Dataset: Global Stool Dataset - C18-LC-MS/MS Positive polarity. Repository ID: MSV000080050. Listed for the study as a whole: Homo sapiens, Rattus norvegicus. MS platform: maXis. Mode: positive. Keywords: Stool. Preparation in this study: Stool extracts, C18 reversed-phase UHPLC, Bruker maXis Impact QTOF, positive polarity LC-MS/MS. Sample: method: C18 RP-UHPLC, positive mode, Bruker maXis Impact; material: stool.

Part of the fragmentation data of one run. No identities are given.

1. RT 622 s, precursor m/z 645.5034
<pre>
299.1951 = 9
324.2583 = 11
341.1699 = 8
343.2249 = 11
344.2291 = 7
345.2384 = 100
346.2383 = 28
346.2736 = 14
347.2496 = 14
361.2269 = 11
363.2463 = 8
365.1374 = 8
368.3367 = 8
375.2530 = 8
</pre>

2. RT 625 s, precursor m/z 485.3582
<pre>
155.0135 = 9
161.1350 = 9
165.1285 = 8
207.1703 = 10
227.1793 = 8
246.2076 = 9
339.2179 = 14
357.2326 = 10
369.2223 = 9
419.3226 = 9
441.3638 = 12
443.3676 = 8
471.3181 = 11
485.3567 = 100
</pre>

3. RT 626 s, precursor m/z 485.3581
<pre>
95.0851 = 8
121.0973 = 11
147.1194 = 7
189.1618 = 9
191.0707 = 7
199.1527 = 9
215.0283 = 9
247.2129 = 14
295.1837 = 8
302.1294 = 7
313.2691 = 8
321.2781 = 13
435.2984 = 7
485.3522 = 100
</pre>

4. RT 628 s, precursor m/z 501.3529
<pre>
76.0178 = 7
93.0740 = 7
109.1015 = 7
114.8880 = 8
177.0898 = 7
197.0822 = 7
198.1356 = 7
237.0650 = 7
257.0791 = 7
279.1636 = 12
317.8310 = 7
408.2881 = 8
499.2698 = 7
501.3545 = 100
</pre>

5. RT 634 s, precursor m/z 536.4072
<pre>
104.1083 = 83
125.0001 = 28
161.1326 = 28
166.0656 = 21
179.0901 = 21
184.0711 = 100
195.0062 = 32
269.0394 = 27
321.1248 = 21
341.3033 = 28
355.2120 = 24
357.2774 = 38
478.2441 = 26
536.4119 = 77
</pre>

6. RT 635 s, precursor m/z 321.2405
<pre>
131.0860 = 10
133.0986 = 19
142.9995 = 12
159.1169 = 10
164.1466 = 12
165.1260 = 10
183.1185 = 11
187.0286 = 10
187.1102 = 11
191.0872 = 10
236.8999 = 12
287.2391 = 14
305.2471 = 10
321.2390 = 100
</pre>

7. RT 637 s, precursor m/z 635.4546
<pre>
321.2430 = 20
335.1283 = 7
335.2530 = 11
337.2068 = 61
338.2080 = 17
353.1769 = 9
355.2144 = 100
356.2178 = 30
357.2196 = 19
371.1857 = 8
373.2245 = 68
374.2320 = 29
633.4229 = 27
635.4523 = 36
</pre>

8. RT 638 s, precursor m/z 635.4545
<pre>
245.1702 = 7
321.2404 = 39
322.2420 = 6
335.1254 = 14
335.2210 = 8
337.2054 = 46
338.2045 = 10
355.2143 = 100
356.2185 = 29
373.2254 = 48
374.2269 = 10
375.2231 = 7
633.4169 = 16
635.4526 = 14
</pre>

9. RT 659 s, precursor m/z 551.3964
<pre>
131.0005 = 73
149.0119 = 25
197.1188 = 56
206.1251 = 62
243.1413 = 39
263.2371 = 38
319.1942 = 58
337.2049 = 79
337.2715 = 45
355.2226 = 24
374.2578 = 100
374.7587 = 85
375.2599 = 24
375.7617 = 24
</pre>

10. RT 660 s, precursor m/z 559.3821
<pre>
123.1217 = 12
163.1497 = 10
231.0162 = 10
243.0139 = 15
245.2264 = 21
247.1679 = 13
257.0294 = 10
263.2339 = 51
335.1665 = 100
335.2447 = 13
336.1700 = 16
353.1774 = 23
411.2080 = 15
412.2082 = 11
</pre>

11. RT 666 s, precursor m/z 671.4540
<pre>
215.1732 = 16
315.1966 = 14
317.1783 = 100
318.1814 = 21
319.1884 = 27
319.2202 = 15
321.2406 = 41
335.1870 = 59
336.1875 = 16
337.2057 = 56
338.2094 = 13
355.2169 = 16
377.2656 = 45
524.3737 = 30
</pre>

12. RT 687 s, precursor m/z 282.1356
<pre>
150.0264 = 14
194.0835 = 13
200.0842 = 14
202.0984 = 15
207.0913 = 38
208.1015 = 16
214.0967 = 34
215.1054 = 48
222.1133 = 100
223.1206 = 14
229.1219 = 29
231.1189 = 30
235.1006 = 10
252.1264 = 48
</pre>

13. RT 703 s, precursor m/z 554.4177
<pre>
112.0261 = 19
131.0007 = 28
135.1183 = 20
207.1321 = 46
223.0516 = 18
244.1511 = 86
321.2052 = 43
339.2195 = 70
340.2250 = 22
357.2343 = 16
376.2720 = 100
376.7741 = 60
377.2768 = 30
413.2705 = 17
</pre>

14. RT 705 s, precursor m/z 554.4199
<pre>
112.0280 = 12
131.0006 = 17
159.1028 = 26
207.1274 = 12
223.0478 = 20
244.1536 = 30
321.2102 = 12
323.2166 = 11
339.2191 = 43
339.2888 = 14
340.2256 = 22
376.2728 = 100
376.7751 = 41
395.2471 = 15
</pre>

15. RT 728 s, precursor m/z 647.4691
<pre>
99.8573 = 10
108.0804 = 10
267.2653 = 9
291.0015 = 10
292.0129 = 9
293.6762 = 11
304.2544 = 10
324.2168 = 12
325.1266 = 10
333.2772 = 11
335.2552 = 16
351.2552 = 12
521.2750 = 10
647.4667 = 100
</pre>

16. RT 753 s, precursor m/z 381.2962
<pre>
130.9997 = 34
132.9949 = 35
142.9985 = 44
144.9940 = 28
153.0197 = 29
167.0383 = 36
170.9936 = 75
174.9886 = 39
185.0098 = 100
187.0072 = 28
189.0060 = 65
199.0264 = 40
338.3420 = 31
381.2978 = 51
</pre>

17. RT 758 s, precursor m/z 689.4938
<pre>
133.1146 = 11
169.1036 = 11
184.1932 = 11
243.1729 = 11
281.2244 = 10
337.2916 = 10
354.2772 = 14
356.2912 = 22
357.2777 = 13
406.3354 = 12
409.2498 = 10
483.2513 = 10
687.4659 = 10
689.4974 = 100
</pre>

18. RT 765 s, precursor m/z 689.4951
<pre>
87.0794 = 10
147.1121 = 16
230.1384 = 9
247.1034 = 11
248.9943 = 10
271.7093 = 9
291.1708 = 9
314.8718 = 9
386.2502 = 12
409.2554 = 52
410.2570 = 12
549.3862 = 10
687.5175 = 11
689.4954 = 100
</pre>

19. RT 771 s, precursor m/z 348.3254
<pre>
95.0837 = 14
122.1054 = 12
132.0411 = 12
135.1161 = 14
152.1474 = 12
154.1202 = 17
163.1422 = 12
168.1407 = 14
181.0021 = 12
182.1512 = 22
256.0983 = 13
272.8080 = 12
304.2521 = 12
348.3253 = 100
</pre>

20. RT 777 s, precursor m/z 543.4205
<pre>
140.0600 = 10
165.0888 = 10
177.0554 = 11
182.1084 = 12
203.1445 = 10
226.1394 = 10
260.2119 = 12
304.9969 = 11
311.2283 = 11
318.2387 = 12
406.3825 = 11
500.7855 = 11
541.1199 = 12
543.4197 = 100
</pre>

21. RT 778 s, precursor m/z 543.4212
<pre>
122.1033 = 10
140.1118 = 10
144.1044 = 11
165.0927 = 10
167.0214 = 10
217.1613 = 10
257.1588 = 10
263.0122 = 10
278.7067 = 10
328.1224 = 12
347.2942 = 10
384.3346 = 10
457.1850 = 10
543.4222 = 100
</pre>

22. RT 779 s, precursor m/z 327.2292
<pre>
117.9592 = 12
186.1107 = 12
187.0040 = 11
191.0238 = 12
191.1722 = 12
202.8753 = 15
215.1127 = 11
215.8908 = 12
228.8977 = 18
243.8920 = 12
257.1587 = 12
295.0640 = 11
325.2112 = 20
327.2283 = 100
</pre>

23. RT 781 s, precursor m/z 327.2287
<pre>
133.9760 = 7
197.0822 = 7
215.8889 = 9
216.8933 = 7
230.8606 = 7
235.8994 = 9
238.8802 = 9
244.0321 = 7
244.8897 = 9
246.8785 = 10
264.1319 = 7
285.2956 = 7
325.2071 = 15
327.2286 = 100
</pre>

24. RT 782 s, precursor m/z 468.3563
<pre>
135.1137 = 8
172.1133 = 13
183.0344 = 8
186.0665 = 14
186.1026 = 11
201.0195 = 8
224.0131 = 8
266.1354 = 9
269.9429 = 8
294.1121 = 8
305.2804 = 18
306.9683 = 8
466.5428 = 12
468.3568 = 100
</pre>

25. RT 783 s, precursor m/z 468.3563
<pre>
107.0825 = 13
140.0694 = 11
158.9648 = 11
175.0483 = 14
186.0643 = 11
209.0829 = 11
339.1814 = 11
339.3022 = 11
341.2786 = 11
358.1685 = 11
371.1688 = 11
387.7126 = 13
413.2391 = 11
468.3560 = 100
</pre>

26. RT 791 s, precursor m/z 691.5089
<pre>
155.1806 = 4
304.8023 = 4
317.2074 = 8
321.2413 = 5
347.2235 = 4
353.2274 = 4
391.2400 = 5
409.2566 = 47
410.2587 = 14
411.2606 = 5
497.0952 = 4
661.3859 = 4
689.4933 = 13
691.5084 = 100
</pre>

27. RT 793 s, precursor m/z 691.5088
<pre>
125.0931 = 3
131.0880 = 3
133.0915 = 3
173.1441 = 3
239.1813 = 3
345.2004 = 3
357.2710 = 4
364.2239 = 3
409.2537 = 37
409.3367 = 3
410.2629 = 11
458.2818 = 3
689.4952 = 9
691.5085 = 100
</pre>

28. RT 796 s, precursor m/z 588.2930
<pre>
229.1310 = 2
243.1461 = 1
273.1219 = 3
273.1601 = 2
274.1241 = 1
288.1459 = 24
289.1499 = 3
299.1389 = 6
300.1402 = 3
301.1540 = 100
302.1563 = 21
303.1623 = 2
515.2595 = 2
588.2932 = 2
</pre>

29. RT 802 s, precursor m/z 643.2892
<pre>
110.0795 = 6
285.1210 = 7
343.2263 = 7
356.3313 = 6
361.1084 = 6
375.3199 = 6
486.7969 = 6
538.7133 = 6
580.5057 = 6
581.5178 = 6
611.9721 = 6
617.9019 = 6
641.4794 = 6
643.2883 = 100
</pre>

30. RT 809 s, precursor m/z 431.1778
<pre>
91.0448 = 7
116.9531 = 8
135.0763 = 7
146.9506 = 8
151.0752 = 28
152.0842 = 9
164.0813 = 21
189.0909 = 13
191.1059 = 51
213.0158 = 10
229.1563 = 7
415.1489 = 16
416.1553 = 14
431.1781 = 100
</pre>

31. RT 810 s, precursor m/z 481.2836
<pre>
157.9888 = 11
169.0440 = 10
183.0415 = 12
217.1670 = 10
219.1811 = 11
223.1570 = 11
237.0496 = 11
265.0890 = 11
267.1968 = 11
292.1178 = 11
369.3175 = 12
414.7961 = 12
478.3286 = 14
481.2813 = 100
</pre>

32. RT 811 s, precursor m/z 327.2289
<pre>
49.9551 = 7
109.0995 = 8
138.1447 = 6
194.8660 = 6
212.2101 = 6
215.8881 = 6
217.8853 = 8
232.8664 = 6
235.8933 = 11
243.8789 = 13
256.8847 = 6
284.2974 = 8
325.2081 = 9
327.2274 = 100
</pre>

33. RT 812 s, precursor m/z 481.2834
<pre>
118.0888 = 6
196.0288 = 7
199.9023 = 8
205.8419 = 7
274.2414 = 6
297.1851 = 6
298.8009 = 6
319.2962 = 6
335.0537 = 6
373.3471 = 6
438.4091 = 6
441.2814 = 6
453.1393 = 7
481.2831 = 100
</pre>

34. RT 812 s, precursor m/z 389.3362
<pre>
58.9766 = 8
142.9613 = 7
149.0228 = 100
161.1321 = 7
191.1613 = 7
246.0983 = 6
277.1160 = 7
285.0473 = 19
330.2538 = 7
337.2586 = 7
347.2089 = 7
371.2109 = 7
387.2011 = 6
389.3416 = 8
</pre>

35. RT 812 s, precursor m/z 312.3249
<pre>
116.1053 = 11
130.1259 = 13
139.1066 = 13
150.0998 = 11
156.0858 = 12
167.1396 = 11
205.0243 = 11
229.0662 = 12
230.1505 = 14
256.0747 = 13
292.0976 = 11
295.1665 = 11
310.3172 = 12
312.3244 = 100
</pre>

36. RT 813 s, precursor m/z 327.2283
<pre>
135.0226 = 7
161.1022 = 5
165.1112 = 11
173.0606 = 6
210.8832 = 12
214.1372 = 5
215.8865 = 8
215.9386 = 6
220.8692 = 11
243.8893 = 6
284.1888 = 5
285.2780 = 6
325.2134 = 14
327.2291 = 100
</pre>

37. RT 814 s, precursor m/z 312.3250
<pre>
97.0644 = 10
130.1267 = 10
145.1012 = 11
177.0872 = 11
192.9988 = 11
202.1287 = 13
213.1117 = 11
213.1639 = 11
216.8860 = 11
226.1693 = 12
265.1603 = 16
266.1582 = 11
268.1335 = 11
312.3249 = 100
</pre>

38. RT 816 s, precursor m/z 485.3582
<pre>
109.1015 = 11
173.0735 = 10
187.0800 = 12
188.0410 = 10
189.0044 = 11
193.1257 = 14
267.0570 = 16
284.8089 = 11
299.2235 = 10
314.7905 = 13
314.9598 = 10
317.1047 = 11
438.2673 = 14
485.3549 = 100
</pre>

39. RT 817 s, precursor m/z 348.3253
<pre>
95.0829 = 13
123.1135 = 13
147.1167 = 18
161.0919 = 14
163.1090 = 13
233.8917 = 14
237.1658 = 13
257.1777 = 14
263.2313 = 18
272.8211 = 16
300.1974 = 13
301.1624 = 15
302.2569 = 18
348.3249 = 100
</pre>

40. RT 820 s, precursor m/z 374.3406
<pre>
95.0817 = 7
112.0760 = 12
116.0585 = 8
119.0875 = 7
138.0886 = 7
151.1073 = 7
154.1202 = 8
158.1013 = 7
159.1151 = 8
166.1200 = 7
180.1403 = 7
236.2077 = 7
262.1682 = 7
374.3394 = 100
</pre>

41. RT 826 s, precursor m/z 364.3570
<pre>
98.0597 = 5
119.0846 = 5
154.1220 = 8
179.8622 = 5
184.8914 = 8
221.1219 = 5
243.1140 = 5
280.2653 = 8
291.9279 = 5
315.2142 = 5
325.2137 = 9
327.1870 = 5
327.2270 = 7
364.3565 = 100
</pre>

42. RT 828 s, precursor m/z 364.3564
<pre>
97.1008 = 11
121.1038 = 12
126.0890 = 10
137.1024 = 11
151.1440 = 15
159.0451 = 10
161.0921 = 10
168.1408 = 10
200.0457 = 10
224.0430 = 10
247.0911 = 11
308.2936 = 11
321.1765 = 10
364.3558 = 100
</pre>

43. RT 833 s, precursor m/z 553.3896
<pre>
93.0721 = 11
142.9389 = 10
171.0685 = 11
173.1494 = 10
188.0165 = 10
270.9759 = 12
301.2040 = 11
313.2092 = 11
415.2782 = 10
463.3085 = 10
545.8325 = 11
550.6364 = 12
551.3519 = 21
553.3857 = 100
</pre>

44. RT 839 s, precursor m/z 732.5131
<pre>
241.2054 = 9
327.2263 = 9
327.9495 = 9
422.0744 = 9
452.2752 = 11
452.3187 = 10
518.3378 = 10
539.0871 = 8
562.8578 = 10
590.0734 = 10
601.0850 = 9
657.4762 = 13
675.3740 = 9
732.5151 = 100
</pre>

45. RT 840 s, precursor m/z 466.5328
<pre>
107.0928 = 10
154.9851 = 9
169.0595 = 10
198.9983 = 9
201.0251 = 9
207.1186 = 9
239.1076 = 11
242.2794 = 14
294.3167 = 9
298.3459 = 11
315.9485 = 11
340.1595 = 9
376.2987 = 9
466.5328 = 100
</pre>

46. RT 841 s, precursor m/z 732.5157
<pre>
121.0994 = 7
140.1400 = 7
144.0805 = 6
354.9931 = 6
363.2121 = 7
381.2156 = 6
387.0437 = 6
423.2187 = 7
426.7930 = 8
443.3005 = 7
462.2567 = 7
653.2884 = 6
729.4597 = 7
732.5182 = 100
</pre>

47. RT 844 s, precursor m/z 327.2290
<pre>
116.9689 = 8
144.9983 = 4
184.0853 = 5
198.9397 = 5
210.8857 = 7
233.9007 = 6
234.8942 = 5
235.8947 = 5
240.8725 = 4
243.8898 = 5
245.0395 = 4
245.8809 = 4
325.2113 = 5
327.2297 = 100
</pre>

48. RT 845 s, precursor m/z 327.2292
<pre>
165.1107 = 9
185.8805 = 7
192.8725 = 7
210.8791 = 8
212.8808 = 9
215.8902 = 9
220.8665 = 8
228.8869 = 7
233.8988 = 14
234.9003 = 8
238.8794 = 7
247.0224 = 10
325.2141 = 24
327.2284 = 100
</pre>

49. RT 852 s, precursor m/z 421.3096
<pre>
142.0431 = 11
154.0544 = 11
182.9921 = 10
200.0204 = 10
242.0831 = 10
271.1397 = 11
309.1870 = 12
364.8696 = 13
365.2474 = 26
366.2481 = 22
368.0660 = 12
402.3536 = 12
419.3504 = 10
421.3067 = 100
</pre>

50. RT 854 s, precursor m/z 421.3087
<pre>
140.9862 = 12
161.9866 = 13
187.0314 = 12
201.0424 = 12
209.0858 = 13
221.0541 = 15
265.1542 = 12
309.1832 = 14
321.1422 = 22
361.3322 = 11
365.2426 = 19
366.2513 = 19
419.2009 = 12
421.3091 = 100
</pre>

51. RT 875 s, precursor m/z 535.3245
<pre>
217.8856 = 17
235.8183 = 17
308.9735 = 15
318.7924 = 31
343.2133 = 19
361.7917 = 32
363.7889 = 52
369.1768 = 16
369.2035 = 17
379.8112 = 15
408.7883 = 15
465.8583 = 18
533.3842 = 15
535.3221 = 100
</pre>

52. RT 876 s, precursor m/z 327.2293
<pre>
115.9647 = 9
158.9634 = 10
192.8756 = 8
210.8834 = 5
215.8873 = 17
220.8699 = 6
228.8943 = 5
233.8982 = 17
235.8912 = 7
238.8820 = 8
245.8867 = 5
261.8955 = 8
325.2116 = 16
327.2292 = 100
</pre>

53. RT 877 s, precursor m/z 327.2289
<pre>
115.9622 = 7
158.9625 = 11
210.8822 = 7
217.8810 = 6
220.8694 = 7
222.8630 = 11
228.8921 = 7
233.8567 = 7
233.9017 = 19
235.8951 = 9
238.8793 = 12
243.8824 = 13
325.2137 = 19
327.2285 = 100
</pre>

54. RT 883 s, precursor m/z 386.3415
<pre>
163.1423 = 9
171.0427 = 10
191.1780 = 9
198.0214 = 10
198.9005 = 10
213.0074 = 9
216.2603 = 10
228.1438 = 10
232.1423 = 9
279.0655 = 11
342.2161 = 9
343.2361 = 19
344.1530 = 9
386.3403 = 100
</pre>

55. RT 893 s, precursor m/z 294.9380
<pre>
93.0320 = 14
115.9643 = 100
116.9677 = 17
117.9591 = 81
118.9578 = 20
119.9542 = 20
133.9753 = 28
140.9925 = 11
158.9651 = 12
211.9530 = 19
229.9591 = 22
231.9525 = 19
252.1318 = 12
293.1863 = 15
</pre>

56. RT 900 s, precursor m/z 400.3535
<pre>
116.0564 = 8
133.0642 = 7
165.0212 = 8
184.8845 = 8
185.0096 = 7
190.9996 = 9
233.0728 = 14
270.0835 = 8
284.3230 = 8
352.6713 = 9
356.1515 = 8
381.2313 = 8
398.2255 = 8
400.3568 = 100
</pre>

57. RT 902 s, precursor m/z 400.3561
<pre>
134.8772 = 10
159.1179 = 9
172.1326 = 16
183.1183 = 8
209.1694 = 9
252.7917 = 8
269.9400 = 11
270.1850 = 8
284.2514 = 8
309.1770 = 8
315.1121 = 10
343.2186 = 12
397.9879 = 8
400.3566 = 100
</pre>

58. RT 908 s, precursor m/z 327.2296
<pre>
115.9653 = 12
192.8740 = 8
194.8661 = 12
210.8829 = 10
217.8839 = 20
220.8697 = 11
222.8637 = 11
228.8960 = 8
230.8626 = 9
233.9010 = 9
234.9004 = 10
235.8955 = 8
325.2182 = 9
327.2292 = 100
</pre>

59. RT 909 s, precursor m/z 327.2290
<pre>
115.9634 = 17
158.9665 = 12
174.8593 = 12
192.8730 = 21
215.8900 = 18
217.8825 = 18
220.8682 = 20
230.8634 = 18
233.8988 = 27
243.8813 = 29
245.8789 = 20
261.8944 = 15
325.2115 = 18
327.2287 = 100
</pre>

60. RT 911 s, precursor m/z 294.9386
<pre>
74.9747 = 9
91.9577 = 9
115.9641 = 100
116.9723 = 12
117.9608 = 58
119.9536 = 27
133.9737 = 10
135.9729 = 9
144.9769 = 11
162.0500 = 9
211.9466 = 12
229.9560 = 32
249.9700 = 10
293.0774 = 9
</pre>

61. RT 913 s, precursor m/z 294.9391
<pre>
115.9648 = 98
117.9606 = 100
118.9654 = 11
119.9563 = 36
121.9520 = 11
124.0219 = 11
195.1007 = 11
211.9458 = 23
225.1424 = 11
229.9579 = 22
231.9552 = 12
249.9627 = 12
251.9630 = 14
293.2133 = 11
</pre>

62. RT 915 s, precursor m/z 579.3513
<pre>
238.0243 = 12
243.0802 = 13
261.2491 = 13
298.1318 = 12
319.0446 = 12
327.1730 = 15
327.2229 = 21
361.1586 = 18
371.1694 = 12
373.2287 = 13
440.2639 = 12
531.9446 = 13
577.5538 = 14
579.3538 = 100
</pre>

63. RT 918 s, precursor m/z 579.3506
<pre>
120.0822 = 11
140.0696 = 14
239.0403 = 11
268.1370 = 13
303.0494 = 11
313.2729 = 11
328.2379 = 13
340.8275 = 13
414.2787 = 11
415.1248 = 12
443.2006 = 14
453.2202 = 11
576.4078 = 11
579.3518 = 100
</pre>

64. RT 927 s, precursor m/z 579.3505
<pre>
130.9200 = 12
184.1125 = 11
255.0596 = 12
312.1166 = 10
315.9879 = 10
327.2280 = 12
344.2231 = 10
353.1945 = 13
376.2107 = 13
412.1898 = 11
445.0816 = 12
474.1841 = 11
533.3987 = 11
579.3504 = 100
</pre>

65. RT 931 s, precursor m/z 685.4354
<pre>
117.0868 = 7
257.0924 = 7
313.1737 = 11
335.2328 = 7
370.2014 = 8
463.2454 = 10
496.2774 = 8
518.1174 = 8
529.2252 = 7
571.3513 = 8
594.1766 = 8
683.4266 = 7
683.4448 = 12
685.4348 = 100
</pre>

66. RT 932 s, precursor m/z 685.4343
<pre>
158.9624 = 7
160.0016 = 5
190.9015 = 6
196.1487 = 4
271.9718 = 4
307.2612 = 4
315.1931 = 4
341.1174 = 4
553.3307 = 5
643.7723 = 5
660.9575 = 5
678.5761 = 4
682.1484 = 4
685.4333 = 100
</pre>

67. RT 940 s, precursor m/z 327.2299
<pre>
117.9686 = 13
211.8836 = 12
215.8916 = 24
217.8822 = 17
220.8678 = 12
228.8958 = 10
230.8695 = 11
233.8982 = 46
235.8927 = 11
258.8867 = 10
261.8944 = 16
262.8968 = 11
325.2154 = 17
327.2286 = 100
</pre>

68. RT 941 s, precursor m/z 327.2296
<pre>
116.9686 = 13
215.8904 = 16
217.8841 = 17
220.8707 = 10
222.8624 = 14
229.8888 = 10
230.8890 = 12
232.8691 = 11
233.9002 = 32
238.8787 = 14
243.8854 = 12
261.8928 = 11
325.2206 = 21
327.2281 = 100
</pre>

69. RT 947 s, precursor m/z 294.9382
<pre>
115.9630 = 67
117.9590 = 100
119.9557 = 10
133.9763 = 14
135.0828 = 9
135.9727 = 9
144.9817 = 10
158.9776 = 9
211.9457 = 19
215.9418 = 8
229.9569 = 33
231.9575 = 8
247.9695 = 9
257.2293 = 9
</pre>

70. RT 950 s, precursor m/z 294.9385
<pre>
78.9044 = 12
83.0702 = 13
115.9632 = 100
117.9600 = 93
118.9559 = 15
119.9574 = 20
126.9679 = 23
137.9698 = 11
158.9651 = 21
161.1302 = 11
202.8757 = 13
229.9586 = 12
231.9539 = 14
247.9664 = 23
</pre>

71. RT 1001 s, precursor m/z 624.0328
<pre>
289.9425 = 1
331.9545 = 2
351.9603 = 1
393.9695 = 5
413.9765 = 2
415.9731 = 2
455.9853 = 3
475.9924 = 4
477.9881 = 5
540.0051 = 14
541.0073 = 2
558.0150 = 4
622.0289 = 100
624.0309 = 3
</pre>

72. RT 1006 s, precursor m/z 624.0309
<pre>
331.9535 = 2
351.9607 = 1
393.9695 = 3
413.9749 = 2
415.9728 = 2
455.9877 = 3
457.9865 = 1
475.9925 = 3
477.9875 = 6
540.0045 = 14
541.0083 = 2
558.0156 = 4
622.0292 = 100
624.0325 = 3
</pre>

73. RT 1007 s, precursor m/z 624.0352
<pre>
331.9529 = 1
393.9687 = 3
413.9758 = 2
415.9721 = 1
455.9860 = 2
475.9923 = 3
477.9872 = 5
540.0052 = 11
541.0068 = 1
558.0158 = 4
622.0295 = 100
624.0342 = 2
</pre>

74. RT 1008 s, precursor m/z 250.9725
<pre>
98.9877 = 16
113.9649 = 21
114.9659 = 6
115.9589 = 100
117.9629 = 7
131.9725 = 14
133.9693 = 25
158.8769 = 7
167.0396 = 7
170.9332 = 7
177.1214 = 8
181.9097 = 7
193.9718 = 7
229.0930 = 7
</pre>

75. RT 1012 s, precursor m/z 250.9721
<pre>
98.9858 = 13
99.0306 = 11
111.9855 = 10
113.9624 = 23
115.9595 = 100
116.9698 = 9
117.9583 = 14
132.9815 = 9
132.9976 = 9
133.9708 = 46
150.9826 = 16
152.9470 = 17
167.0444 = 11
215.8771 = 10
</pre>

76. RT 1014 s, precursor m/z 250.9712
<pre>
95.9552 = 12
115.9597 = 100
116.0007 = 12
116.9613 = 26
117.9650 = 16
132.9703 = 11
133.9700 = 22
145.0628 = 12
153.0191 = 12
153.9130 = 14
169.9156 = 12
177.9213 = 16
188.9699 = 12
199.8854 = 12
</pre>

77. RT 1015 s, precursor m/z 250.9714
<pre>
97.9893 = 7
98.9891 = 8
113.9635 = 14
115.9590 = 100
116.9626 = 7
116.9972 = 7
123.0408 = 7
133.9700 = 28
143.0374 = 8
149.0229 = 7
182.9235 = 7
210.9339 = 7
232.8360 = 8
242.8753 = 7
</pre>

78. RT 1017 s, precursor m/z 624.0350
<pre>
331.9529 = 2
351.9582 = 2
373.9639 = 2
393.9692 = 3
413.9772 = 2
415.9731 = 3
455.9879 = 2
475.9935 = 4
477.9883 = 4
540.0060 = 12
541.0062 = 3
558.0150 = 7
622.0290 = 100
624.0347 = 3
</pre>
